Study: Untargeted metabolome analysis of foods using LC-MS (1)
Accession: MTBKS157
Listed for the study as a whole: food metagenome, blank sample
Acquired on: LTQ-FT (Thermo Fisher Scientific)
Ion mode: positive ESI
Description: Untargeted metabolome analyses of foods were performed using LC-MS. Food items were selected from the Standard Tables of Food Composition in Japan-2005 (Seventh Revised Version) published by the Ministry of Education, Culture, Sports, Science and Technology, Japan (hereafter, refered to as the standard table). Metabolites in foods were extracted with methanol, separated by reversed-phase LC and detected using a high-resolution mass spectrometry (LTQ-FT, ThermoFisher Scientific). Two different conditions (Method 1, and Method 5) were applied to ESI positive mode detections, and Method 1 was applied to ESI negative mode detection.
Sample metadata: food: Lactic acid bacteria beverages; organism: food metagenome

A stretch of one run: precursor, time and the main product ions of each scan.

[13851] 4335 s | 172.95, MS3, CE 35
58.904[0.14] 114.983[0.17] 116.915[1.00]

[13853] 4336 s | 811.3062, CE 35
353.359[0.52] 437.220[0.57] 441.397[0.92] 499.483[0.34]
596.451[0.25] 688.864[1.00] 730.998[0.22] 794.971[0.25]

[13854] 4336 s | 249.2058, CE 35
114.894[0.20] 116.972[0.04] 172.965[1.00] 231.047[0.11]

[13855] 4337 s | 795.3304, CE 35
323.241[0.13] 407.193[0.16] 409.256[1.00] 485.223[0.04]
548.437[0.27] 549.407[0.17] 601.143[0.11] 628.569[0.15]
650.782[0.20] 733.251[0.23] 735.249[0.14] 741.399[0.15]
767.917[0.20] 777.173[0.11] 778.816[0.21]

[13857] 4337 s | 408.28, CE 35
231.134[0.07] 245.311[0.05] 265.159[0.04] 269.200[0.06]
289.222[1.00] 317.975[0.04] 324.262[0.05] 330.248[0.06]
349.096[0.05] 366.441[0.06] 367.109[0.06] 373.080[0.06]
379.365[0.05] 384.992[0.09] 390.139[0.20] 391.203[0.18]
399.464[0.08] 400.266[0.07]

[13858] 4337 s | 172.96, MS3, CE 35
58.730[0.10] 114.455[0.42] 115.060[0.31] 116.868[1.00]

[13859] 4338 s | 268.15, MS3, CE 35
212.065[1.00]

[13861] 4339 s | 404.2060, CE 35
355.274[0.04] 387.063[1.00]

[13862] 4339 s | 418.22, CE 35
267.152[0.04] 280.973[0.06] 369.167[0.07] 387.207[1.00]

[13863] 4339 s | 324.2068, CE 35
268.203[1.00]

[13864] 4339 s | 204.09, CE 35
84.101[0.03] 95.953[0.15] 113.874[0.54] 126.023[0.38]
126.867[0.05] 137.946[0.24] 143.903[0.97] 144.949[0.04]
149.958[0.10] 156.012[0.11] 161.959[0.03] 168.064[1.00]
173.958[0.04] 186.058[0.52] 187.057[0.04]

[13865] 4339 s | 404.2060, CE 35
281.146[0.17] 290.275[0.23] 315.755[0.52] 344.148[0.07]
357.159[0.09] 389.109[1.00]

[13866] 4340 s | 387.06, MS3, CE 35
118.936[0.04] 126.975[0.18] 137.038[0.07] 144.860[0.10]
157.069[0.06] 221.032[0.05] 223.246[0.17] 232.777[0.06]
233.549[0.03] 245.124[0.07] 263.027[0.48] 265.184[0.29]
281.225[1.00] 295.402[0.06]

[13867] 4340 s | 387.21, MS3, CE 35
118.984[0.14] 126.817[0.12] 144.997[0.06] 203.009[0.04]
214.381[0.08] 232.912[0.19] 245.063[0.17] 262.967[0.67]
265.152[0.12] 281.072[1.00] 369.091[0.08]

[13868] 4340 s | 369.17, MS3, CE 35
104.920[0.98] 185.090[0.76] 196.834[0.24] 246.958[0.17]
249.048[1.00] 351.375[0.62]

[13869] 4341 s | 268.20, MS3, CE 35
212.103[1.00] 252.051[0.11]

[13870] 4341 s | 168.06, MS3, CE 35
97.916[0.08] 98.969[0.08] 107.784[0.15] 109.941[0.59]
121.967[0.03] 126.041[1.00] 126.963[0.12] 137.929[0.26]
150.021[0.53]

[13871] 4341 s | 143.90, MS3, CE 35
125.976[1.00]

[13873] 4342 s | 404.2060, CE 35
355.191[0.04] 386.457[0.09] 387.180[1.00]

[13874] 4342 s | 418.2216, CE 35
267.061[0.04] 281.065[0.08] 369.214[0.05] 387.201[1.00]

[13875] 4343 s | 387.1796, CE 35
119.043[0.03] 126.952[0.20] 144.869[0.04] 214.890[0.03]
225.132[0.03] 229.170[0.03] 233.131[0.17] 244.824[0.10]
255.192[0.03] 263.007[0.56] 265.193[0.44] 279.242[0.03]
281.093[1.00] 351.424[0.03] 369.252[0.22]

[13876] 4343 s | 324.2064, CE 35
268.173[1.00]

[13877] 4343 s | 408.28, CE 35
127.081[0.09] 165.139[0.12] 197.218[0.07] 199.090[0.06]
204.051[0.09] 208.906[0.15] 212.234[0.07] 252.003[0.05]
255.288[0.09] 279.343[0.03] 286.971[0.12] 289.126[1.00]
299.061[0.14] 321.156[0.04] 341.399[0.05] 345.708[0.18]
349.026[0.09] 354.970[0.32] 359.152[0.09] 372.459[0.11]
379.360[0.03] 388.320[0.06] 390.244[0.64] 391.335[0.33]
399.162[0.11]

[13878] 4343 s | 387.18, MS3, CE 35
119.028[0.34] 126.993[0.23] 214.564[0.20] 215.203[0.10]
233.061[0.28] 245.076[0.09] 263.049[0.94] 265.117[0.32]
281.048[1.00] 314.786[0.05] 369.374[0.10]

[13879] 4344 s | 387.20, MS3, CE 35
118.814[0.09] 126.747[0.31] 136.886[0.18] 144.980[0.10]
214.531[0.12] 223.117[0.09] 232.848[0.16] 245.263[0.14]
262.989[0.36] 265.089[0.06] 281.151[1.00] 369.338[0.42]

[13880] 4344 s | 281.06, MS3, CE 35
90.863[0.04] 96.918[0.05] 119.070[0.13] 137.043[0.16]
191.393[0.06] 214.506[0.05] 251.177[0.03] 263.018[1.00]

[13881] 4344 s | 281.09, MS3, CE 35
96.969[0.25] 108.894[0.07] 117.182[0.03] 119.109[0.39]
126.977[0.10] 144.350[0.11] 145.037[0.11] 214.717[0.20]
233.097[0.07] 262.919[1.00] 264.280[0.05]

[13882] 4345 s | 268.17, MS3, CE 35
212.093[1.00] 252.051[0.04]

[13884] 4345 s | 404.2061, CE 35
337.142[0.04] 355.283[0.12] 387.234[1.00]

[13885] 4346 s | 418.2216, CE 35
281.080[0.07] 369.298[0.11] 387.217[1.00]
